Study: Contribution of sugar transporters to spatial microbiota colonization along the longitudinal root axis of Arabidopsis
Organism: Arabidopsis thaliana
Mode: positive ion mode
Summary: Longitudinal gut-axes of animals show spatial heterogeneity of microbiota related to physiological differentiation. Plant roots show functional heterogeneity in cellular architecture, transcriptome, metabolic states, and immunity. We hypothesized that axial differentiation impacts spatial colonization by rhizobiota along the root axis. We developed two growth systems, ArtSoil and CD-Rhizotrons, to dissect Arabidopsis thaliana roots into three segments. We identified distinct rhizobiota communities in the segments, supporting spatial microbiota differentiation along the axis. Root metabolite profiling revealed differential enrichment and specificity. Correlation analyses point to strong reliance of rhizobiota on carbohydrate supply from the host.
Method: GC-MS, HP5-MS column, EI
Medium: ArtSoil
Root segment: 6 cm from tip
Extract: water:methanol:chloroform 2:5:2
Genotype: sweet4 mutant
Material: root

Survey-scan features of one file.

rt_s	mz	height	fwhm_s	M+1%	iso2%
1288	503.2	2.5e4	2	46	-
1288	341.0	2.1e4	2	35	24
1297	204.1	7.8e4	2	23	11
1297	217.1	3.5e4	4	-	-
1298	191.1	2.3e4	2	20	-
1317	73.1	8.5e4	2	10	-
1317	129.0	2.2e4	2	-	-
1317	324.1	7.6e4	2	30	11
1317	361.2	6.8e4	2	33	16
1317	217.1	6.5e4	2	23	14
1317	169.1	2.2e4	2	16	11
1317	271.1	2.2e4	2	21	14
1317	243.1	2.1e4	2	26	29
1317	103.0	2.0e4	2	13	-
1320	204.1	1.5e5	2	21	10
1320	191.0	3.1e4	2	22	-
1329	355.1	7.2e4	2	36	23
1329	221.1	6.9e4	2	25	14
1329	73.1	6.1e4	3	-	-
1329	281.0	6.0e4	2	31	20
1329	429.1	5.2e4	2	42	30
1329	295.1	2.4e4	2	30	19
1329	341.0	1.9e4	2	33	24
1373	221.1	4.6e4	2	24	14
1373	429.1	3.1e4	2	43	29
1373	281.0	4.5e4	3	29	19
1373	355.1	4.2e4	2	39	27
1384	297.1	3.2e4	2	26	19
1399	129.0	2.6e4	2	-	-
1399	343.3	2.4e4	2	31	7
1400	382.4	2.5e4	2	31	6
1411	133.0	2.1e4	3	-	-
1411	83.1	4.5e4	2	11	-
1411	129.0	3.6e4	2	-	-
1411	255.2	3.3e4	2	23	18
1411	69.1	2.1e4	3	-	-
1411	394.4	2.9e4	2	34	7
1411	484.5	2.7e4	2	40	11
1421	217.1	6.1e4	3	-	-
1421	73.1	7.9e4	3	12	-
